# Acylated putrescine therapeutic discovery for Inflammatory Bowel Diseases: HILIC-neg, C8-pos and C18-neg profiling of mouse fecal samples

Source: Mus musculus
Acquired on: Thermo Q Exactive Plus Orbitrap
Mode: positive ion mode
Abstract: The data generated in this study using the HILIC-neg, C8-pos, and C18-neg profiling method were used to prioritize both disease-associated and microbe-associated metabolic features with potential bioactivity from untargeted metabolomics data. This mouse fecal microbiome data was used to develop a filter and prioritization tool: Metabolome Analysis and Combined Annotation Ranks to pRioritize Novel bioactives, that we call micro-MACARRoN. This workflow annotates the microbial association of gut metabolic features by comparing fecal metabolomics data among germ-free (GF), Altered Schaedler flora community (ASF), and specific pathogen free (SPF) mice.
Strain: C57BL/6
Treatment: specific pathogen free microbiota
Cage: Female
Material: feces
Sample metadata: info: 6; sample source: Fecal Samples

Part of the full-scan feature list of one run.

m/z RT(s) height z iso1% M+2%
479.372 263 3.0e5 - - -
520.358 263 7.2e5 2 63 -
694.597 263 1.2e6 1 51 14
498.345 264 1.0e6 2 53 -
442.352 264 4.6e5 - - -
586.396 264 3.2e5 2 55 -
542.371 264 5.7e5 2 59 -
646.925 264 4.0e5 2 59 -
451.388 265 4.6e5 1 26 -
550.319 265 3.7e5 1 38 -
285.242 265 7.1e5 1 22 -
453.297 265 6.8e5 - - -
628.363 266 1.2e6 1 49 10
692.581 266 1.1e6 1 44 -
328.266 266 8.5e5 - - -
299.221 266 6.3e5 1 26 -
609.907 266 5.8e5 2 79 -
301.252 266 5.4e5 - - -
801.586 266 3.5e5 - - -
336.289 266 1.6e6 1 24 -
468.368 266 1.3e6 1 31 -
413.304 266 8.1e5 1 28 -
477.251 266 3.9e5 1 37 -
440.277 266 3.7e5 - - -
545.240 266 3.6e5 - - -
433.331 266 3.1e5 - - -
370.331 266 1.1e6 1 24 -
802.619 266 7.0e5 1 53 20
346.331 266 6.1e5 - - -
491.268 266 5.8e5 1 29 -
393.299 267 1.1e6 1 27 -
448.342 267 1.1e6 - - -
829.555 267 9.5e5 1 52 15
767.581 267 9.0e5 1 60 -
305.211 267 7.4e5 1 26 -
892.554 267 6.0e5 1 56 -
243.210 267 5.3e5 - - -
816.634 267 3.5e5 1 58 -
392.314 267 8.9e5 - - -
623.408 267 8.0e5 1 37 -
823.538 267 7.7e5 1 53 24
483.269 267 6.5e5 1 33 -
321.257 267 5.4e5 1 32 -
500.259 267 5.2e5 1 35 -
865.532 267 4.1e5 1 54 38
283.263 267 3.3e5 - - -
711.516 267 3.3e5 1 46 -
308.294 267 3.2e5 - - -
623.434 267 1.3e6 - - -
272.258 267 1.1e6 1 20 -
631.920 267 9.0e5 2 65 -
431.257 267 6.6e5 1 29 -
645.447 268 7.1e5 2 75 -
613.264 268 4.0e5 - - -
920.651 268 3.2e5 - - -
245.226 268 1.3e6 1 23 -
581.238 268 1.0e6 1 46 -
623.935 268 7.9e5 2 56 -
327.264 268 5.5e5 - - -
449.345 268 4.0e5 - - -
402.358 268 3.8e5 1 38 -
585.271 268 3.7e5 - - -
389.268 268 3.4e5 - - -
645.291 268 7.2e5 1 38 -
450.358 268 7.2e5 - - -
558.398 268 6.5e5 - - -
389.111 268 3.8e5 - - -
297.082 268 3.7e5 - - -
659.270 268 3.6e5 - - -
358.358 268 3.2e5 - - -
736.517 268 3.7e5 1 38 -
534.322 269 3.3e5 - - -
466.335 269 6.8e5 - - -
330.300 269 1.3e6 - - -
602.424 269 5.4e5 - - -
491.355 269 1.0e6 2 57 -
344.352 269 8.0e5 1 22 -
388.251 269 3.0e5 - - -
678.478 270 6.7e5 - - -
368.316 270 6.6e5 1 26 -
407.315 270 4.4e5 - - -
722.504 270 3.9e5 - - -
261.242 270 3.3e5 - - -
411.360 270 3.1e5 - - -
653.933 270 9.6e5 2 82 -
284.294 270 7.8e5 1 21 -
434.362 270 7.1e5 - - -
294.240 270 3.1e5 - - -
429.297 270 9.5e5 1 28 -
634.452 271 1.3e6 1 39 -
432.316 271 3.9e5 - - -
475.340 271 3.4e5 - - -
228.232 271 1.5e6 1 16 -
409.331 271 8.5e5 - - -
419.277 271 3.7e5 - - -
441.372 272 1.2e6 1 32 7
473.324 272 5.8e5 1 33 -
423.362 272 5.2e5 - - -
227.128 272 4.2e5 - - -
431.313 272 1.6e6 - - -
481.365 272 6.4e5 1 38 -
441.321 272 5.5e5 1 26 -
352.246 272 5.2e5 1 24 -
548.406 272 4.8e5 - - -
675.946 272 4.4e5 2 86 -
409.271 272 7.8e5 1 29 -
344.316 272 5.4e5 1 26 -
387.289 272 4.7e5 1 26 -
345.229 272 4.4e5 - - -
369.279 272 3.3e5 - - -
371.162 272 3.3e5 1 26 -
549.379 272 8.5e5 1 24 -
349.181 272 5.0e5 - - -
394.329 273 1.3e6 1 25 -
253.252 273 6.2e5 1 17 -
331.224 273 5.4e5 1 22 -
237.164 273 4.1e5 1 22 -
593.405 273 3.8e5 2 71 -
238.067 273 3.5e5 - - -
527.367 273 9.8e5 2 56 -
571.392 273 6.8e5 2 51 -
505.353 273 3.9e5 2 69 -
615.416 273 3.2e5 2 82 -
638.929 274 4.1e5 1 38 -
637.428 274 3.5e5 2 80 -
312.326 274 1.3e6 1 22 -
390.298 274 4.6e5 1 22 -
549.881 274 4.5e5 - - -
487.376 274 9.2e5 1 33 -
465.297 274 4.5e5 - - -
452.373 274 4.2e5 - - -
390.321 274 3.1e5 - - -
385.271 275 5.1e5 1 21 -
400.261 275 4.0e5 - - -
490.389 275 3.4e5 1 35 -
322.274 275 3.3e5 1 23 -
363.289 275 6.0e5 1 24 -
449.154 275 4.2e5 - - -
418.295 275 4.0e5 - - -
423.250 275 3.2e5 - - -
483.344 276 1.2e6 1 32 -
492.405 276 4.0e5 1 33 -
401.269 276 9.1e5 - - -
591.371 276 8.1e5 1 31 -
497.360 276 1.6e6 - - -
660.941 276 8.9e5 2 74 -
309.240 276 5.1e5 - - -
653.457 276 3.4e5 - - -
498.364 277 1.2e6 - - -
251.047 278 1.5e6 1 12 -
544.340 278 3.8e5 1 32 -
364.251 278 3.5e5 - - -
564.905 278 1.6e6 2 37 -
652.455 278 1.0e6 2 75 -
674.468 278 4.7e5 2 85 -
346.331 279 5.9e5 1 27 -
498.865 279 5.5e5 - - -
379.284 279 7.6e5 1 27 -
455.313 279 5.3e5 - - -
285.278 279 3.5e5 - - -
443.316 280 4.5e5 - - -
682.954 280 1.1e6 2 65 -
520.377 280 6.9e5 2 63 -
269.247 280 5.7e5 1 18 -
476.373 280 5.5e5 1 35 -
261.221 280 3.4e5 - - -
462.357 280 1.5e6 1 34 -
345.279 280 4.0e5 - - -
445.331 280 4.0e5 1 31 -
335.258 280 3.0e5 - - -
704.967 281 6.3e5 2 70 -
671.537 281 4.5e5 1 46 -
384.259 281 3.6e5 - - -
329.249 281 3.3e5 - - -
346.276 281 1.8e6 1 20 -
341.209 281 1.8e6 1 20 -
635.466 281 1.4e6 1 38 8
360.291 281 1.4e6 1 21 -
630.511 281 8.9e5 1 44 10
351.231 281 8.8e5 1 16 -
229.216 281 8.6e5 1 17 -
387.205 281 5.5e5 1 22 -
653.479 281 4.1e5 1 41 -
457.239 281 3.6e5 - - -
359.295 281 3.4e5 - - -
344.279 281 3.1e5 - - -
393.222 281 2.9e5 - - -
534.375 281 3.4e5 - - -
452.283 282 5.2e5 1 26 -
578.400 282 8.7e5 - - -
556.442 282 5.5e5 1 29 -
667.950 282 3.5e5 2 69 -
727.482 282 3.3e5 - - -
512.415 282 1.1e6 1 31 -
328.321 282 8.9e5 1 26 -
409.331 282 5.0e5 - - -
644.436 282 4.2e5 2 74 -
247.242 282 1.7e6 - - -
625.501 282 1.4e6 1 43 -
301.274 282 8.7e5 1 25 -
384.310 282 5.6e5 1 29 -
622.424 282 4.8e5 2 82 -
350.303 282 3.5e5 - - -
379.238 282 3.5e5 1 36 -
381.340 282 3.3e5 - - -
332.316 283 1.6e6 1 23 -
275.258 283 8.5e5 - - -
536.338 283 7.0e5 1 30 -
578.902 283 6.2e5 - - -
427.267 283 3.7e5 - - -
407.208 283 3.2e5 - - -
345.237 283 6.1e5 - - -
227.200 283 4.0e5 - - -
380.337 283 1.5e6 - - -
556.387 283 9.5e5 2 60 -
600.412 283 8.2e5 2 55 -
336.311 283 6.9e5 1 23 -
363.310 283 6.5e5 1 18 -
319.284 283 6.0e5 - - -
726.980 283 3.8e5 1 31 -
248.245 283 3.2e5 - - -
666.449 283 5.6e5 2 89 -
415.284 283 3.4e5 1 34 -
444.368 284 3.8e5 - - -
351.180 284 3.1e5 - - -
472.363 285 5.6e5 - - -
584.394 285 3.1e5 - - -
337.201 285 1.7e6 1 20 -
689.962 285 9.0e5 2 82 -
542.328 285 6.7e5 - - -
523.245 285 6.4e5 1 38 -
527.316 285 6.2e5 - - -
511.286 285 5.5e5 - - -
569.339 285 5.2e5 1 36 -
479.313 285 4.9e5 1 39 -
456.332 285 3.3e5 - - -
467.279 286 3.7e5 1 34 -
558.379 286 3.7e5 1 51 -
600.467 286 3.0e5 1 45 -
329.268 286 1.2e6 1 28 -
487.339 286 5.5e5 1 30 -
237.221 286 3.4e5 - - -
428.337 286 6.8e5 1 35 -
453.318 286 5.5e5 1 27 -
311.256 287 1.3e6 1 19 -
681.978 287 6.2e5 1 17 -
363.196 287 3.2e5 - - -
399.358 287 4.7e5 - - -
237.075 288 8.3e5 - - -
703.489 288 4.6e5 2 72 -
387.287 288 4.0e5 1 31 -
712.978 288 3.6e5 1 17 -
659.463 288 1.3e6 2 76 -
365.305 288 8.8e5 1 26 -
681.476 288 8.1e5 1 30 -
312.362 288 3.9e5 1 29 -
617.387 288 2.9e5 - - -
637.450 288 1.8e6 2 68 -
593.926 288 1.5e6 2 40 -
527.385 288 4.8e5 2 63 -
481.329 289 6.9e5 1 43 -
571.411 289 1.5e6 2 63 -
615.939 289 1.3e6 1 14 -
485.359 289 3.8e5 1 37 -
711.976 289 1.0e6 2 73 -
638.453 289 5.1e5 - - -
554.351 289 3.9e5 1 33 -
549.398 290 4.9e5 2 63 -
238.067 290 3.5e5 - - -
390.267 290 5.2e5 1 22 -
733.989 291 5.2e5 2 83 -
449.154 292 4.1e5 - - -
651.445 292 3.7e5 2 89 -
518.322 292 1.6e6 1 26 4
296.219 292 6.8e5 1 20 -
375.306 292 4.5e5 - - -
410.374 292 3.9e5 - - -
501.355 292 1.0e6 - - -
461.362 293 3.0e5 1 30 -
314.342 293 1.0e6 1 22 -
454.293 293 4.4e5 1 24 -
695.972 294 3.1e5 2 44 -
408.345 294 7.8e5 - - -
607.421 294 7.4e5 2 64 -
417.336 294 7.1e5 1 28 -
629.434 294 6.0e5 2 71 -
452.373 294 5.1e5 1 26 32
673.457 294 3.5e5 - - -
285.221 294 3.1e5 - - -
386.362 294 6.4e5 1 26 -
585.409 295 7.6e5 2 64 -
695.471 295 4.2e5 - - -
443.350 295 5.8e5 - - -
280.263 295 7.2e5 1 22 -
376.318 295 1.1e6 - - -
718.984 295 8.1e5 2 78 -
392.313 296 5.1e5 - - -
374.363 296 4.2e5 1 23 -
421.335 297 9.4e5 - - -
719.986 297 3.4e5 - - -
334.295 297 9.1e5 1 19 -
731.543 297 6.1e5 1 51 10
693.527 297 3.8e5 1 38 -
568.366 298 6.6e5 1 37 -
738.532 298 4.7e5 - - -
465.001 298 3.9e5 - - -
348.311 298 3.6e5 1 21 -
494.351 298 3.6e5 3 75 -
384.346 298 3.3e5 - - -
734.574 298 9.0e5 1 51 16
281.247 298 6.4e5 1 21 -
438.394 298 6.3e5 1 28 -
295.224 298 5.3e5 1 22 -
775.600 298 4.6e5 1 45 -
425.266 298 4.2e5 - - -
439.236 298 4.2e5 1 33 -
689.487 298 3.8e5 - - -
710.497 298 6.0e5 2 72 -
417.278 298 3.6e5 1 29 -
412.322 298 1.4e6 1 26 -
740.996 298 1.1e6 - - -
430.389 298 6.0e5 1 36 -
411.327 298 4.1e5 - - -
479.676 298 4.0e5 3 81 -
732.510 298 3.5e5 2 79 -
504.316 298 3.2e5 1 35 -
333.300 298 3.0e5 - - -
666.471 299 1.7e6 1 31 -
688.985 299 8.4e5 1 17 -
397.310 299 7.4e5 - - -
394.243 299 6.6e5 - - -
421.273 299 6.5e5 1 28 -
339.279 299 4.1e5 - - -
445.253 299 3.2e5 1 21 -
644.458 299 1.8e6 2 65 -
741.498 299 7.4e5 2 67 -
379.284 299 6.6e5 1 24 33
396.311 299 3.8e5 - - -
401.266 299 1.4e6 1 31 74
600.432 299 1.4e6 2 62 -
394.352 299 1.3e6 1 27 -
666.972 299 1.1e6 1 16 -
688.484 299 1.1e6 - - -
482.405 299 1.0e6 1 31 -
526.431 299 5.4e5 1 40 -
570.457 299 2.9e5 - - -
438.379 300 1.4e6 1 26 -
350.326 300 6.8e5 1 24 -
578.418 301 3.9e5 - - -
465.335 301 3.8e5 - - -
763.009 301 4.1e5 2 85 -
556.405 301 3.2e5 - - -
509.009 301 3.0e5 3 70 -
304.284 301 5.2e5 1 18 -
289.273 301 3.4e5 1 20 -
309.240 302 3.7e5 1 14 -
368.259 302 4.4e5 1 21 -
437.303 302 4.1e5 1 35 -
322.271 302 5.9e5 1 21 -
372.347 302 3.2e5 - - -
435.347 303 6.8e5 1 28 -
346.277 303 5.2e5 1 24 37
658.454 303 4.5e5 2 83 -
371.101 303 3.2e5 1 25 -
238.067 303 3.1e5 - - -
724.994 303 3.3e5 1 39 -
320.316 303 3.7e5 1 22 -
680.465 304 3.3e5 2 66 -
379.320 304 7.6e5 1 26 -
323.195 304 6.1e5 1 21 -
301.214 304 9.9e5 1 22 -
320.258 304 9.4e5 1 20 -
317.179 304 8.2e5 1 19 -
328.267 304 7.6e5 - - -
614.429 304 6.5e5 - - -
636.442 304 5.9e5 2 77 -
385.166 304 4.4e5 1 22 -
470.350 304 3.3e5 - - -
511.520 305 1.1e6 1 34 7
748.004 305 6.6e5 2 85 -
533.502 305 6.6e5 1 36 -
614.931 305 4.2e5 - - -
391.320 305 1.5e6 1 27 4
469.346 305 1.1e6 - - -
491.328 305 1.0e6 1 28 8
413.303 305 7.0e5 - - -
287.305 305 6.7e5 - - -
354.336 305 6.7e5 1 23 -
724.491 305 3.6e5 - - -
237.075 306 6.4e5 - - -
279.232 306 6.3e5 1 18 -
440.292 306 5.7e5 - - -
423.326 307 3.6e5 - - -
423.289 307 4.4e5 - - -
608.522 307 5.6e5 - - -
427.303 308 3.8e5 - - -
513.680 308 4.1e5 3 91 -
470.336 308 3.2e5 - - -
270.279 309 1.0e6 1 19 -
770.017 309 5.7e5 2 105 -
